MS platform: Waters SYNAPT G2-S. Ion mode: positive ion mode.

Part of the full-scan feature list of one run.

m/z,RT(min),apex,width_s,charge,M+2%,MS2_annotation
232.034,6.49,2.8e4,22,-,-,
312.018,6.49,2.5e4,17,1,-,
474.034,6.49,1.7e4,17,-,-,
233.040,6.49,1.4e4,22,-,-,
413.177,6.49,1.2e4,17,-,-,
412.283,6.49,1.0e4,34,-,-,
452.029,6.49,8.2e3,22,-,-,
298.002,6.49,6.0e3,25,-,-,
196.075,6.49,4.7e3,29,-,-,
167.073,6.49,4.6e3,29,-,-,
269.190,6.49,2.7e3,34,-,-,
453.208,6.49,2.2e3,29,-,-,
141.018,6.49,2.2e3,25,-,-,
315.019,6.49,2.2e3,17,-,-,
139.055,6.49,2.0e3,22,-,-,
293.136,6.49,1.9e3,29,-,-,
354.227,6.49,1.7e3,29,-,-,
279.157,6.49,1.5e3,46,-,-,
488.049,6.55,1.3e5,13,1,63,C20H20Cl2NO9+
356.243,6.55,3.5e4,21,-,-,
529.261,6.55,1.0e4,17,-,-,
468.024,6.55,8.7e3,13,-,-,
118.065,6.55,1.7e3,45,-,-,
263.163,6.55,1.5e3,37,-,-,
430.295,6.63,5.6e4,21,-,-,
448.305,6.63,3.3e4,24,-,-,
414.300,6.63,1.9e4,16,1,-,
355.263,6.63,1.7e4,29,-,-,
451.193,6.63,1.4e4,24,-,-,
439.194,6.63,4.3e3,37,-,-,
595.346,6.63,2.9e3,41,1,-,
147.117,6.63,2.0e3,46,-,-,
175.149,6.63,1.4e3,53,-,-,
204.087,6.69,1.6e4,17,-,-,
295.151,6.69,6.7e3,42,-,-,
289.180,6.69,1.6e3,41,-,-,
371.257,6.69,1.6e3,37,-,-,
314.233,6.75,2.4e5,12,1,-,
213.146,6.75,5.2e3,20,-,-,
149.097,6.75,4.2e3,12,-,-,
121.102,6.75,4.1e3,16,-,-,
131.086,6.75,2.8e3,53,-,-,
277.142,6.75,2.8e3,46,-,-,
353.247,6.75,2.5e3,49,-,-,
217.159,6.75,1.8e3,20,-,-,
412.284,6.83,2.5e4,17,-,-,
358.259,6.83,1.2e4,13,-,-,
237.148,6.83,1.1e4,24,-,-,
165.091,6.83,6.6e3,29,-,-,
435.198,6.83,6.3e3,17,-,-,
337.252,6.83,5.4e3,34,-,-,
339.268,6.83,2.9e3,32,-,-,
413.265,6.83,2.0e3,106,-,-,
321.258,6.83,1.5e3,20,-,-,
257.226,6.89,2.5e4,24,-,-,
414.299,6.89,1.9e4,17,-,-,C26H40NO3+
432.310,6.89,1.1e4,22,-,-,
161.133,6.89,2.2e3,41,-,-,
265.178,6.89,1.7e3,46,-,-,
251.127,6.97,1.4e4,13,-,-,
441.209,6.97,9.7e3,17,-,-,
415.193,6.97,9.2e3,17,-,-,
261.110,6.97,6.5e3,25,-,-,
485.235,6.97,3.6e3,32,-,-,
454.045,7.03,1.7e5,12,-,-,
214.042,7.03,1.4e5,17,-,-,
278.013,7.03,1.3e5,17,-,-,
494.037,7.03,1.1e5,17,-,-,
456.042,7.03,1.1e5,12,1,-,
280.010,7.03,7.5e4,17,-,-,
496.034,7.03,7.2e4,17,-,-,
215.048,7.03,6.9e4,17,-,-,
216.039,7.03,4.1e4,17,-,-,
250.019,7.03,3.8e4,17,-,-,
472.055,7.03,2.3e4,20,-,-,
252.015,7.03,2.2e4,17,-,-,
474.052,7.03,1.8e4,20,-,-,
255.210,7.03,7.2e3,17,-,-,
179.072,7.03,6.0e3,29,-,-,
413.178,7.03,4.9e3,17,-,-,
340.249,7.03,3.5e3,12,-,-,
141.019,7.03,3.5e3,17,-,-,
203.179,7.03,3.1e3,36,-,-,
357.278,7.11,3.5e4,15,-,-,
163.148,7.11,1.4e3,15,-,-,
230.036,7.17,1.7e4,12,-,-,
231.044,7.17,1.3e4,15,-,-,
343.264,7.17,3.6e3,29,-,-,
250.178,7.17,2.2e3,12,-,-,
355.262,7.23,2.5e4,15,1,-,
373.273,7.23,9.2e3,15,-,-,
140.068,7.23,1.5e3,32,-,-,
342.264,7.31,5.7e3,12,-,-,
416.315,7.36,6.4e4,20,-,-,C26H42NO3+
271.187,7.36,3.1e3,12,-,-,
288.290,7.44,5.3e4,12,-,-,
237.148,7.50,3.5e3,20,-,-,
449.250,7.58,2.4e3,15,-,-,
278.013,7.77,9.5e3,20,-,-,
350.253,7.77,1.9e3,20,-,-,
268.263,7.91,1.9e4,24,-,-,
258.279,7.97,1.5e4,28,-,-,
316.321,7.97,5.4e3,13,-,-,
285.203,7.97,3.6e3,20,-,-,
337.233,7.97,1.6e3,28,-,-,
307.187,8.04,2.1e3,15,-,-,
115.965,8.04,1.8e3,144,-,-,
359.240,8.16,1.3e4,15,1,-,
139.988,8.16,3.2e3,140,-,-,
241.178,8.24,4.4e3,20,-,-,
332.331,8.29,1.9e3,16,1,-,
365.136,8.62,4.9e4,12,1,-,
100.957,8.62,1.8e3,145,-,-,
335.219,8.62,1.6e3,20,-,-,
335.125,8.70,4.5e4,13,-,-,
351.099,8.70,2.7e4,13,-,-,
301.141,8.76,3.6e4,12,-,-,
277.213,8.76,1.9e3,16,-,-,
573.342,8.84,2.6e3,12,-,-,
529.315,8.90,2.3e3,16,-,-,
228.232,8.97,3.5e3,15,-,-,
283.224,8.97,1.6e3,28,-,-,
313.214,9.03,4.3e3,16,-,-,
331.224,9.03,3.9e3,12,-,-,
419.276,9.03,3.1e3,12,-,-,
375.250,9.03,2.9e3,12,-,-,
327.250,9.03,1.7e3,16,-,-,
311.126,9.09,4.8e3,15,-,-,
282.278,9.09,2.2e3,20,-,-,
350.265,9.17,1.8e3,20,-,-,
309.203,9.17,1.6e3,25,-,-,
297.240,9.23,2.2e4,12,1,-,
228.232,9.23,3.4e3,16,-,-,
429.318,9.31,1.5e4,16,-,-,
341.266,9.31,1.4e4,16,1,-,
473.344,9.31,1.2e4,25,-,-,
385.291,9.31,1.2e4,16,-,-,
517.370,9.31,3.8e3,16,-,-,
171.149,9.44,1.8e3,275,-,-,
311.255,9.50,3.7e4,16,1,-,
355.282,9.50,1.3e4,20,1,-,
327.228,9.50,2.6e3,16,-,-,
184.889,9.50,2.5e3,77,-,-,
373.232,9.50,1.7e3,20,-,-,
371.257,9.50,1.6e3,23,-,-,
399.307,9.50,1.6e3,32,1,-,
256.263,9.56,8.5e3,15,-,-,
337.234,9.56,5.4e3,12,-,-,
144.102,9.56,2.6e3,104,-,-,
200.863,9.64,1.6e3,76,-,-,
359.240,9.78,4.2e3,259,1,-,
325.272,9.83,1.3e4,25,1,-,
170.097,9.83,5.5e3,242,1,-,
369.297,9.91,1.1e4,15,-,-,
413.323,9.91,8.7e3,15,-,-,
317.120,9.91,1.6e3,243,-,-,
550.626,9.97,1.1e4,12,-,-,
173.079,10.03,6.0e3,251,-,-,
166.084,10.03,1.6e3,89,-,-,
289.122,10.03,1.4e3,15,-,-,
383.313,10.24,2.0e3,16,-,-,
524.358,10.49,2.0e3,15,2,-,
393.297,10.63,1.3e4,16,-,-,
413.265,10.63,3.6e3,16,1,-,
429.239,10.63,2.8e3,16,1,-,
397.328,10.63,1.5e3,16,-,-,
215.125,10.76,2.8e3,247,-,-,
229.141,10.90,4.1e3,254,-,-,
338.341,10.90,2.4e3,20,-,-,
362.925,10.90,1.7e3,152,-,-,
457.270,11.09,2.1e3,21,1,-,
441.297,11.09,1.6e3,21,1,-,
217.105,11.88,5.1e3,251,-,-,
611.184,12.02,4.2e3,12,-,-,
612.181,12.02,3.0e3,16,-,-,
610.183,12.09,6.1e3,16,-,-,
631.112,12.09,1.7e3,16,-,-,
684.200,12.23,2.7e3,20,1,-,
705.131,12.23,1.5e3,20,1,-,
685.436,12.61,3.0e3,12,-,-,
125.083,12.75,2.4e3,227,1,-,
273.167,13.15,2.1e3,243,-,-,
102.128,13.15,2.0e3,25,-,-,
242.925,13.21,9.9e3,16,-,-,
226.951,13.21,9.6e3,16,-,-,
103.956,13.21,7.1e3,20,-,-,
446.886,13.21,5.1e3,16,-,-,
378.899,13.21,5.0e3,16,-,-,
158.964,13.21,4.8e3,16,-,-,
362.925,13.21,4.8e3,16,-,-,
258.899,13.21,4.4e3,16,-,-,
144.982,13.21,4.0e3,20,-,-,
430.913,13.21,3.9e3,16,-,-,
105.954,13.21,3.4e3,20,-,-,
106.951,13.21,3.2e3,16,-,-,
122.925,13.21,3.0e3,16,-,-,
394.874,13.21,2.9e3,16,-,-,
462.860,13.21,2.9e3,16,-,-,
650.848,13.21,2.4e3,25,-,-,
174.938,13.21,2.1e3,16,-,-,
194.118,13.21,2.0e3,16,-,-,
514.874,13.21,2.0e3,16,-,-,
146.981,13.21,1.9e3,20,-,-,
232.896,13.21,1.9e3,16,-,-,
128.144,13.21,1.5e3,16,-,-,
770.847,13.27,1.6e3,15,-,-,
310.912,13.27,1.5e3,16,-,-,
530.848,13.27,1.5e3,16,-,-,
124.087,13.35,2.3e4,12,-,-,
118.087,13.35,9.4e3,17,-,-,
230.140,13.35,7.5e3,15,-,-,
140.069,13.35,6.1e3,25,-,-,
139.988,13.41,3.7e4,23,-,-,
115.964,13.41,1.3e4,12,-,-,
141.984,13.41,1.2e4,12,-,-,
182.962,13.41,3.4e3,12,-,-,
137.964,13.41,3.4e3,12,-,-,
100.511,13.41,2.1e3,12,-,-,
138.972,13.41,1.7e3,12,-,-,
141.935,13.41,1.6e3,12,-,-,
149.953,13.41,1.5e3,28,-,-,
133.929,13.49,4.3e3,12,-,-,
113.964,13.62,1.7e4,32,1,-,
116.975,13.62,1.9e3,58,-,-,
137.988,13.68,1.2e4,36,1,-,
141.959,13.68,3.8e3,36,-,-,
126.972,13.68,3.7e3,47,-,-,
142.967,13.68,2.3e3,43,-,-,
190.933,13.74,5.2e3,51,-,-,
114.972,13.74,2.0e3,55,-,-,
191.940,13.74,1.9e3,63,-,-,
262.857,13.74,1.5e3,31,-,-,
117.935,13.81,2.3e3,55,-,-,
158.962,13.81,2.3e3,51,-,-,
112.956,13.81,2.2e3,55,-,-,
208.944,13.81,2.0e3,59,-,-,
130.967,13.81,1.9e3,51,-,-,
218.928,13.87,2.4e3,66,1,-,
